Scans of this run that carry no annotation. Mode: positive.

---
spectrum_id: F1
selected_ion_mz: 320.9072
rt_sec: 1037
mz_values: [197.890, 198.899, 198.909, 208.887, 213.885, 213.897, 213.906, 214.876, 214.888, 215.901, 217.903, 225.885, 225.901, 226.894, 226.910, 237.906, 239.925, 243.896, 244.901, 249.895, 249.909, 252.871, 253.885, 254.888, 255.892, 256.890, 270.875, 274.846, 277.910, 280.865, 280.889, 280.907, 282.892, 295.922, 296.933, 298.877]
intensity_values: [8, 18, 10, 7, 6, 5, 7, 6, 5, 39, 7, 5, 7, 100, 20, 5, 5, 8, 5, 5, 7, 17, 14, 68, 13, 11, 6, 5, 5, 11, 5, 11, 9, 10, 10, 24]

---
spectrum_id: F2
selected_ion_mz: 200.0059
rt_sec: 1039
mz_values: [84.960, 88.968, 100.964, 113.964, 115.054, 124.952, 125.007, 125.955, 129.996, 131.974, 131.985, 132.991, 133.010, 133.990, 134.976, 136.955, 136.968, 141.959, 146.962, 147.970, 147.985, 148.982, 148.993, 149.985, 151.001, 154.959, 154.993, 155.977, 158.974, 159.970, 160.956, 160.985, 162.968, 166.991, 176.985, 177.980]
intensity_values: [12, 17, 11, 32, 13, 14, 12, 8, 14, 100, 23, 19, 10, 20, 23, 8, 12, 13, 28, 17, 13, 16, 11, 30, 12, 13, 11, 8, 15, 91, 8, 11, 23, 7, 24, 16]

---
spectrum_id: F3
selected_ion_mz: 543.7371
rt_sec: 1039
mz_values: [202.997, 226.906, 245.149, 249.913, 282.884, 297.234, 301.817, 303.818, 314.818, 330.816, 330.820, 333.833, 340.879, 343.853, 352.851, 354.820, 355.209, 358.781, 358.806, 370.907, 374.850, 393.751, 396.326, 397.821, 407.784, 426.723, 436.893, 442.803, 453.745, 454.734, 467.402, 473.730, 491.753, 495.738, 509.856, 525.814]
intensity_values: [34, 48, 28, 49, 38, 31, 100, 42, 49, 56, 82, 32, 29, 30, 39, 44, 34, 64, 92, 32, 28, 38, 32, 32, 28, 33, 33, 29, 39, 31, 35, 35, 41, 31, 32, 30]

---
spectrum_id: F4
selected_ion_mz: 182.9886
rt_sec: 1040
mz_values: [72.938, 84.962, 88.953, 90.945, 97.013, 99.943, 106.944, 111.969, 113.965, 114.953, 116.938, 116.972, 117.960, 118.943, 125.960, 127.038, 130.966, 131.974, 132.003, 132.964, 132.968, 132.971, 136.131, 136.954, 140.949, 140.963, 148.965, 148.981, 154.991, 155.957, 156.052, 158.992, 159.966, 174.020, 177.980, 179.981]
intensity_values: [22, 12, 12, 16, 13, 12, 11, 14, 47, 14, 13, 23, 15, 12, 12, 12, 52, 100, 12, 23, 44, 31, 12, 46, 14, 12, 20, 43, 12, 13, 11, 12, 25, 14, 12, 11]

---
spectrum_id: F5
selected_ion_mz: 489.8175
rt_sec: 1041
mz_values: [149.106, 153.049, 154.091, 208.891, 222.926, 226.902, 226.920, 227.925, 249.915, 250.944, 273.872, 290.229, 297.852, 302.818, 310.817, 317.666, 323.818, 326.819, 327.163, 329.843, 330.808, 330.820, 336.835, 337.803, 357.063, 357.886, 377.787, 422.751, 430.804, 438.052, 445.827, 447.283, 450.764, 460.809, 469.808, 487.819]
intensity_values: [36, 41, 37, 39, 34, 73, 65, 35, 34, 48, 36, 39, 35, 53, 35, 39, 42, 100, 36, 51, 58, 64, 60, 42, 45, 35, 43, 35, 51, 37, 39, 39, 57, 36, 35, 65]

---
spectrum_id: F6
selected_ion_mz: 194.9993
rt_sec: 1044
mz_values: [77.035, 80.048, 90.948, 95.054, 107.048, 107.058, 108.053, 114.984, 118.041, 118.943, 120.067, 123.038, 125.958, 134.070, 135.045, 135.084, 135.970, 136.165, 136.954, 138.949, 140.952, 152.985, 155.134, 161.996, 165.052, 165.085, 167.972, 167.993, 172.990, 177.915, 187.969, 192.041, 193.044]
intensity_values: [4, 4, 7, 4, 14, 3, 4, 2, 4, 4, 1, 4, 3, 4, 100, 2, 4, 1, 2, 4, 6, 3, 3, 4, 3, 5, 8, 4, 10, 1, 3, 4, 1]

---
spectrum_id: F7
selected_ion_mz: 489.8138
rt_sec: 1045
mz_values: [147.990, 226.896, 233.931, 254.891, 254.923, 263.917, 287.923, 289.838, 302.826, 304.809, 306.862, 313.917, 314.826, 315.851, 326.816, 327.927, 330.816, 330.839, 332.827, 350.840, 352.816, 354.806, 354.840, 364.373, 366.866, 366.880, 371.804, 378.904, 386.754, 390.968, 426.814, 428.917, 431.174, 445.727, 451.802, 457.280]
intensity_values: [37, 100, 37, 34, 32, 37, 37, 32, 60, 39, 39, 37, 77, 36, 48, 33, 88, 84, 40, 33, 39, 90, 47, 36, 57, 61, 41, 33, 36, 34, 59, 36, 33, 40, 53, 54]

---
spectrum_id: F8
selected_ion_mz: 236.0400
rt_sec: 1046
mz_values: [88.965, 90.949, 100.969, 102.054, 118.971, 125.003, 131.973, 132.997, 133.996, 135.973, 136.954, 148.988, 153.000, 153.958, 158.973, 159.991, 163.989, 167.000, 174.995, 175.017, 176.985, 177.018, 177.027, 177.052, 177.972, 177.982, 180.981, 189.967, 193.991, 194.995, 195.044, 200.003, 211.036, 215.905, 216.932, 219.042]
intensity_values: [5, 14, 7, 5, 5, 11, 7, 15, 6, 7, 6, 12, 8, 36, 8, 5, 5, 10, 13, 6, 100, 15, 10, 7, 9, 10, 10, 8, 17, 35, 7, 9, 5, 5, 5, 7]

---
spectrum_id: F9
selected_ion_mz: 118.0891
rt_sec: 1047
mz_values: [72.936, 76.932, 89.954, 99.013, 99.870, 106.939, 109.892, 111.967, 111.982, 113.962, 115.970, 118.091]
intensity_values: [12, 11, 7, 16, 4, 8, 14, 12, 12, 13, 13, 100]

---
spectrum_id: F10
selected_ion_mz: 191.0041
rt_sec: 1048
mz_values: [89.034, 90.937, 93.903, 94.041, 97.010, 103.057, 105.069, 106.906, 107.050, 115.956, 116.992, 121.968, 123.965, 124.954, 125.005, 126.128, 131.994, 133.063, 133.171, 134.065, 134.972, 135.044, 144.164, 151.970, 164.957, 164.991, 167.957, 167.989, 173.109, 175.015, 179.083, 183.973, 188.009, 188.927]
intensity_values: [10, 13, 11, 15, 9, 7, 50, 11, 8, 14, 15, 17, 16, 12, 19, 4, 22, 100, 6, 13, 12, 13, 14, 12, 14, 11, 13, 14, 10, 19, 4, 14, 13, 12]

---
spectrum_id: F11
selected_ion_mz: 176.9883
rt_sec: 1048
mz_values: [81.037, 102.133, 104.985, 105.966, 106.994, 107.959, 112.907, 118.941, 119.953, 124.988, 130.004, 130.978, 132.087, 132.994, 134.007, 135.947, 136.967, 137.039, 137.052, 137.077, 140.932, 147.988, 148.990, 149.990, 150.990, 151.005, 154.965, 155.115, 159.995, 161.856, 166.027]
intensity_values: [23, 6, 24, 22, 14, 24, 21, 21, 22, 19, 11, 21, 25, 42, 27, 19, 39, 100, 24, 10, 9, 25, 21, 35, 22, 18, 62, 9, 18, 6, 25]

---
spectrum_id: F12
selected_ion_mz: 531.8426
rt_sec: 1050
mz_values: [197.889, 208.880, 225.893, 226.895, 255.955, 264.868, 285.818, 286.828, 301.810, 302.051, 303.826, 309.816, 314.865, 326.821, 330.815, 334.811, 336.801, 354.814, 355.094, 355.809, 363.821, 368.861, 381.798, 394.825, 426.801, 430.523, 439.030, 439.815, 444.787, 444.825, 452.934, 466.856, 489.801, 503.834, 504.320, 507.827]
intensity_values: [23, 18, 15, 17, 18, 15, 42, 15, 29, 15, 22, 29, 15, 27, 18, 21, 62, 53, 16, 23, 18, 16, 47, 17, 25, 17, 17, 19, 25, 23, 16, 16, 100, 22, 17, 16]

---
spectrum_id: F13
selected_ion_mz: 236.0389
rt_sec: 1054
mz_values: [89.963, 90.947, 106.977, 107.007, 108.958, 125.004, 125.989, 132.991, 134.956, 135.969, 136.004, 136.954, 141.970, 143.015, 148.990, 153.956, 153.971, 156.068, 158.972, 172.972, 175.014, 176.024, 176.985, 176.999, 177.979, 179.067, 191.971, 193.027, 193.953, 194.995, 195.027, 197.015, 204.004, 205.014, 205.088, 215.117]
intensity_values: [13, 11, 7, 7, 10, 42, 7, 17, 7, 12, 6, 23, 7, 15, 27, 28, 6, 7, 18, 7, 20, 11, 100, 32, 7, 7, 7, 19, 8, 40, 11, 11, 7, 11, 7, 7]

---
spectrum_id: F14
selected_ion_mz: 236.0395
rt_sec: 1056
mz_values: [72.940, 90.946, 106.991, 108.960, 120.024, 121.103, 124.979, 124.999, 125.961, 126.125, 130.974, 131.002, 132.996, 136.953, 143.991, 148.989, 149.986, 151.015, 153.955, 154.965, 158.961, 158.977, 162.969, 164.983, 167.034, 176.963, 176.985, 177.984, 178.997, 191.001, 194.994, 195.973, 200.000, 209.011, 211.967, 226.893]
intensity_values: [5, 11, 5, 5, 5, 5, 5, 14, 10, 5, 5, 5, 10, 15, 5, 15, 8, 5, 33, 7, 8, 12, 8, 5, 5, 5, 100, 23, 6, 9, 27, 5, 10, 5, 5, 10]

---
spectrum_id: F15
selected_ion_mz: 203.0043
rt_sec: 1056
mz_values: [83.930, 84.043, 84.960, 86.936, 90.949, 102.092, 102.950, 113.967, 116.966, 118.944, 120.960, 126.967, 131.975, 132.965, 132.993, 134.990, 136.964, 142.162, 148.980, 148.990, 149.984, 150.973, 154.966, 155.018, 163.044, 163.980, 168.991, 173.996, 176.987, 177.008, 177.976, 180.977, 181.917, 194.991, 197.132, 199.934]
intensity_values: [14, 12, 11, 12, 26, 13, 11, 33, 14, 29, 12, 12, 100, 15, 46, 12, 18, 15, 22, 21, 12, 17, 13, 14, 14, 11, 12, 11, 11, 11, 12, 24, 13, 11, 16, 11]

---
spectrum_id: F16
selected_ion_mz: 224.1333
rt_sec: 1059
mz_values: [79.055, 80.987, 85.071, 90.042, 91.054, 91.066, 93.072, 93.083, 94.074, 97.016, 99.964, 103.054, 111.043, 119.061, 121.066, 121.075, 122.070, 131.969, 131.998, 135.047, 136.043, 149.028, 152.972, 159.972, 163.038, 164.043, 165.054, 165.072, 166.050, 166.059, 177.008, 183.071, 205.950, 214.899, 214.933, 222.104]
intensity_values: [10, 6, 8, 17, 30, 25, 41, 7, 12, 8, 7, 9, 6, 8, 55, 26, 14, 15, 7, 7, 8, 16, 8, 8, 7, 16, 100, 30, 14, 19, 6, 10, 6, 6, 7, 6]

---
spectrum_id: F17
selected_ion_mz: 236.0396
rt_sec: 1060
mz_values: [76.892, 100.974, 106.991, 108.956, 116.946, 117.959, 125.003, 130.976, 132.998, 133.992, 134.979, 135.966, 136.959, 143.012, 149.014, 151.964, 153.002, 153.956, 153.976, 154.968, 158.973, 162.966, 165.030, 175.977, 176.984, 177.976, 177.987, 178.061, 191.001, 193.046, 193.988, 194.026, 194.995, 199.997, 211.976, 215.905]
intensity_values: [6, 6, 6, 5, 9, 11, 10, 6, 6, 9, 9, 8, 9, 6, 12, 5, 6, 21, 10, 13, 5, 6, 7, 5, 100, 5, 15, 11, 11, 5, 8, 11, 28, 11, 6, 6]

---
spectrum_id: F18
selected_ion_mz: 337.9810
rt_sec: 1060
mz_values: [111.044, 130.981, 131.975, 192.011, 197.887, 198.894, 199.893, 208.911, 213.933, 214.897, 215.900, 216.912, 218.853, 223.871, 226.897, 240.972, 243.950, 247.918, 252.932, 253.887, 254.889, 255.887, 258.883, 262.913, 267.893, 268.912, 275.875, 279.307, 280.876, 280.911, 294.931, 295.916, 296.936, 298.814, 321.857, 321.906]
intensity_values: [23, 18, 18, 20, 18, 28, 24, 19, 18, 30, 72, 35, 18, 21, 97, 21, 35, 19, 24, 22, 100, 27, 20, 18, 22, 24, 18, 21, 37, 48, 44, 32, 44, 24, 20, 22]

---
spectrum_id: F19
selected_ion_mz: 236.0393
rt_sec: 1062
mz_values: [91.055, 97.969, 107.083, 109.104, 114.981, 116.966, 118.976, 123.953, 124.972, 125.002, 125.959, 130.980, 132.990, 134.951, 134.972, 135.971, 136.956, 137.041, 148.991, 149.001, 158.976, 161.984, 165.991, 176.985, 177.985, 178.015, 180.977, 190.999, 193.026, 194.996, 195.021, 195.986, 200.004, 209.004, 219.025, 221.049]
intensity_values: [7, 6, 8, 8, 13, 6, 6, 6, 6, 27, 9, 12, 12, 13, 7, 23, 13, 7, 23, 9, 20, 7, 6, 100, 16, 6, 11, 17, 10, 43, 12, 12, 14, 9, 8, 6]

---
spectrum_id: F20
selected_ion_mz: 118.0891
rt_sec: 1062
mz_values: [91.053, 91.091, 98.999, 104.963, 107.018, 111.979, 112.044, 112.862, 113.962, 115.945, 118.088]
intensity_values: [9, 5, 8, 4, 8, 5, 13, 3, 6, 6, 100]

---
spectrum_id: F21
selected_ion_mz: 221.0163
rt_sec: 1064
mz_values: [73.938, 79.052, 88.968, 90.939, 90.947, 100.934, 118.044, 118.944, 119.059, 124.962, 135.947, 135.961, 136.953, 136.972, 148.988, 150.962, 153.955, 154.019, 154.963, 159.974, 162.969, 165.056, 168.031, 168.082, 168.979, 172.966, 174.004, 176.988, 177.960, 177.976, 179.001, 191.033, 194.995, 195.010, 208.885, 209.044]
intensity_values: [11, 13, 18, 13, 14, 11, 13, 26, 14, 12, 23, 11, 100, 14, 13, 13, 68, 17, 36, 11, 34, 11, 11, 15, 11, 12, 11, 24, 13, 15, 29, 11, 24, 12, 16, 14]

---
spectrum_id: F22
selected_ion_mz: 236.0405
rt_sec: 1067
mz_values: [88.970, 106.950, 106.961, 118.981, 122.949, 125.001, 129.977, 134.995, 135.947, 138.944, 148.987, 149.999, 152.981, 153.000, 153.957, 158.973, 166.005, 166.955, 166.987, 167.062, 172.009, 176.985, 177.016, 177.991, 178.996, 186.135, 189.129, 191.988, 192.037, 193.026, 193.042, 194.994, 195.999, 203.000, 219.071, 227.890]
intensity_values: [7, 7, 8, 6, 8, 21, 7, 8, 9, 7, 21, 6, 6, 16, 27, 7, 7, 7, 8, 7, 7, 100, 6, 11, 14, 8, 6, 13, 7, 14, 7, 22, 6, 8, 8, 8]

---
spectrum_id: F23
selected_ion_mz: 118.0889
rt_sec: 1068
mz_values: [93.897, 96.960, 105.043, 107.017, 108.964, 110.032, 113.957, 118.087]
intensity_values: [4, 2, 6, 6, 2, 8, 5, 100]

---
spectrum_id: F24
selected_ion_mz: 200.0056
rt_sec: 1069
mz_values: [72.938, 90.967, 99.932, 109.106, 113.962, 117.946, 117.956, 118.054, 118.980, 121.106, 128.952, 131.977, 132.984, 133.009, 133.994, 134.973, 138.986, 145.042, 146.967, 146.979, 146.993, 148.978, 148.992, 149.982, 154.988, 155.975, 159.968, 165.981, 166.998, 172.990, 173.986, 176.985, 178.023, 182.080, 182.995, 188.004]
intensity_values: [15, 21, 15, 16, 20, 15, 22, 22, 30, 19, 16, 42, 27, 22, 20, 36, 15, 18, 22, 21, 18, 78, 46, 54, 47, 35, 100, 23, 18, 15, 16, 35, 20, 15, 27, 22]

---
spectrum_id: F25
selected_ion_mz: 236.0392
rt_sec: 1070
mz_values: [89.938, 90.946, 106.991, 107.977, 113.965, 121.087, 125.005, 131.007, 135.945, 136.972, 148.978, 148.985, 150.960, 151.959, 152.999, 153.956, 153.980, 154.005, 154.965, 154.981, 166.993, 172.011, 174.035, 175.981, 176.984, 177.991, 180.979, 192.976, 193.025, 193.057, 193.987, 194.995, 195.994, 200.003, 201.007, 216.921]
intensity_values: [10, 24, 21, 9, 18, 10, 17, 10, 18, 10, 17, 17, 10, 16, 25, 47, 21, 9, 12, 9, 18, 9, 11, 10, 100, 13, 15, 12, 16, 9, 33, 50, 17, 26, 10, 9]

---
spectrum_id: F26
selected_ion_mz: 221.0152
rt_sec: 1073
mz_values: [77.041, 86.059, 89.942, 90.950, 90.983, 101.981, 107.949, 108.956, 113.952, 117.966, 118.941, 121.029, 124.954, 125.958, 132.995, 134.985, 135.944, 136.953, 141.959, 147.981, 151.030, 153.955, 153.966, 154.960, 159.966, 162.964, 163.039, 163.964, 176.971, 176.995, 177.989, 178.974, 178.997, 180.985, 194.997, 202.019]
intensity_values: [17, 15, 16, 25, 14, 15, 19, 30, 17, 17, 29, 14, 16, 32, 27, 15, 48, 90, 14, 15, 14, 100, 48, 26, 16, 40, 30, 24, 14, 14, 14, 17, 48, 34, 15, 18]

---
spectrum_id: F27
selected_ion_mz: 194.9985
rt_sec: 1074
mz_values: [74.934, 92.900, 107.059, 107.902, 111.985, 118.941, 122.060, 125.001, 131.083, 132.975, 134.067, 135.044, 135.053, 135.063, 136.045, 137.926, 137.968, 138.067, 143.971, 150.924, 163.040, 165.150, 192.793]
intensity_values: [18, 12, 14, 4, 10, 14, 11, 14, 14, 11, 6, 100, 26, 13, 16, 13, 6, 31, 9, 7, 12, 5, 5]

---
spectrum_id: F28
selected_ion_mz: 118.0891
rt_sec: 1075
mz_values: [90.948, 91.055, 99.946, 102.055, 105.040, 118.087]
intensity_values: [6, 7, 7, 2, 7, 100]

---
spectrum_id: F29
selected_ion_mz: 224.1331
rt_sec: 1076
mz_values: [74.028, 91.054, 92.060, 92.903, 93.071, 94.073, 95.046, 107.059, 115.965, 116.880, 118.964, 119.090, 120.049, 121.066, 127.041, 130.885, 143.025, 149.025, 149.063, 150.964, 154.964, 161.064, 163.037, 163.077, 164.849, 165.055, 166.056, 168.951, 171.008, 176.979, 181.059, 181.981, 182.041, 185.978, 206.084, 224.133]
intensity_values: [8, 100, 13, 5, 46, 7, 5, 8, 7, 6, 7, 8, 8, 31, 6, 7, 5, 5, 6, 6, 5, 7, 13, 6, 5, 70, 6, 6, 6, 7, 6, 8, 5, 8, 5, 47]

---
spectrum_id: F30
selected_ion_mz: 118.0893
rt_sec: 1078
mz_values: [72.936, 74.918, 90.954, 95.954, 98.021, 105.040, 113.964, 113.988, 118.088]
intensity_values: [3, 4, 7, 4, 2, 11, 21, 8, 100]

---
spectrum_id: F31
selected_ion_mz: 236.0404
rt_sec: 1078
mz_values: [72.937, 90.950, 91.055, 97.019, 100.971, 104.968, 107.077, 108.959, 118.976, 124.998, 125.004, 129.955, 131.006, 135.947, 135.969, 137.058, 137.957, 139.996, 148.987, 152.970, 153.960, 158.985, 162.970, 176.982, 177.985, 188.921, 191.031, 191.041, 193.027, 194.997, 195.992, 196.035, 196.951, 204.019, 221.042, 225.888]
intensity_values: [18, 10, 8, 10, 8, 9, 19, 11, 18, 17, 17, 9, 9, 10, 19, 11, 12, 9, 29, 10, 11, 14, 9, 100, 14, 9, 10, 11, 18, 53, 11, 10, 10, 11, 10, 10]

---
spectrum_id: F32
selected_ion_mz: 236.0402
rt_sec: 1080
mz_values: [90.948, 125.004, 125.955, 132.990, 133.971, 135.956, 136.955, 147.017, 147.941, 148.990, 150.979, 153.032, 153.956, 153.981, 154.970, 158.975, 159.969, 167.004, 167.935, 174.991, 175.021, 175.995, 176.983, 176.986, 177.015, 177.987, 179.003, 179.998, 180.989, 182.967, 190.126, 193.024, 194.993, 197.014, 199.002, 221.055]
intensity_values: [9, 41, 12, 18, 10, 12, 19, 9, 12, 49, 9, 11, 26, 10, 10, 9, 15, 23, 10, 10, 28, 9, 81, 100, 12, 9, 45, 9, 9, 11, 10, 19, 35, 9, 10, 9]

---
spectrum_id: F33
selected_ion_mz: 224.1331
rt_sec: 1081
mz_values: [77.039, 77.047, 79.055, 81.035, 90.041, 90.050, 91.054, 92.911, 93.069, 93.077, 94.064, 94.073, 95.085, 103.052, 105.041, 105.051, 107.088, 114.958, 118.956, 119.973, 121.066, 121.077, 131.973, 133.067, 137.136, 138.980, 163.034, 165.054, 165.089, 166.056, 167.066, 178.952, 182.041, 200.989, 220.878, 224.130]
intensity_values: [10, 10, 25, 4, 10, 11, 50, 5, 35, 12, 12, 26, 6, 12, 7, 4, 8, 6, 8, 10, 27, 12, 9, 9, 4, 8, 10, 100, 25, 9, 13, 4, 12, 7, 8, 96]

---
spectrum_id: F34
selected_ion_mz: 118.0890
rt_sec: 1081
mz_values: [91.059, 97.986, 102.055, 102.950, 104.018, 105.901, 107.036, 116.022, 118.086]
intensity_values: [8, 10, 15, 13, 12, 4, 13, 16, 100]

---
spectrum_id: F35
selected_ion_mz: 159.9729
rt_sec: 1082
mz_values: [79.011, 84.961, 91.050, 115.022, 116.956, 119.086, 125.003, 125.958, 130.986, 131.975, 132.995, 133.064, 133.984, 134.978, 136.952, 137.079, 143.070, 148.992, 149.985, 150.945, 154.962, 158.007]
intensity_values: [33, 23, 25, 6, 17, 25, 34, 28, 25, 57, 38, 19, 30, 30, 100, 6, 26, 71, 20, 17, 28, 21]

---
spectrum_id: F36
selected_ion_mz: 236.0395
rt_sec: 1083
mz_values: [85.027, 93.070, 97.007, 103.054, 125.001, 132.991, 132.994, 134.974, 136.950, 142.966, 146.984, 148.978, 148.990, 152.902, 152.997, 153.958, 153.984, 154.968, 158.971, 161.988, 165.997, 174.971, 176.982, 176.995, 177.019, 177.995, 180.979, 193.031, 193.048, 193.994, 194.994, 195.029, 200.002, 210.885, 219.050, 219.880]
intensity_values: [11, 9, 15, 11, 71, 19, 27, 12, 18, 12, 10, 10, 9, 10, 23, 32, 10, 19, 21, 9, 10, 13, 100, 68, 17, 10, 41, 18, 14, 11, 29, 11, 21, 10, 9, 11]

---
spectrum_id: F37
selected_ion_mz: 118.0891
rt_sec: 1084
mz_values: [71.929, 83.973, 90.950, 104.015, 106.941, 110.026, 111.982, 113.961, 114.961, 115.006, 118.086]
intensity_values: [12, 5, 6, 3, 10, 14, 12, 9, 9, 10, 100]

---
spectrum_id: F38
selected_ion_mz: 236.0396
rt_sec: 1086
mz_values: [105.936, 106.993, 107.972, 125.002, 130.974, 132.995, 134.985, 136.951, 148.996, 149.996, 151.962, 152.991, 153.954, 153.975, 154.962, 158.963, 158.977, 160.069, 162.966, 164.015, 164.985, 165.991, 167.998, 175.019, 175.995, 176.984, 193.027, 194.984, 194.998, 195.023, 198.995, 204.013, 205.999, 206.995, 209.000, 213.029]
intensity_values: [8, 9, 7, 32, 8, 14, 11, 21, 12, 11, 8, 9, 15, 8, 9, 8, 17, 9, 14, 8, 8, 8, 12, 9, 13, 100, 28, 8, 13, 9, 9, 8, 10, 8, 9, 9]

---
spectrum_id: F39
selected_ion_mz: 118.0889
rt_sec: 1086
mz_values: [72.938, 96.010, 99.033, 105.021, 113.961, 118.086]
intensity_values: [9, 7, 7, 9, 10, 100]

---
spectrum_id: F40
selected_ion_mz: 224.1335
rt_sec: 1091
mz_values: [78.042, 89.939, 91.054, 92.058, 93.070, 94.075, 107.048, 119.054, 120.054, 121.007, 121.065, 131.004, 132.078, 133.961, 137.013, 143.144, 146.102, 149.021, 162.968, 162.977, 165.056, 165.126, 165.981, 166.161, 167.139, 170.167, 176.981, 178.972, 179.985, 198.987, 200.983, 216.164]
intensity_values: [10, 3, 45, 6, 31, 9, 7, 7, 10, 4, 86, 9, 9, 8, 9, 4, 9, 8, 7, 12, 100, 4, 4, 10, 3, 4, 7, 7, 6, 8, 6, 4]
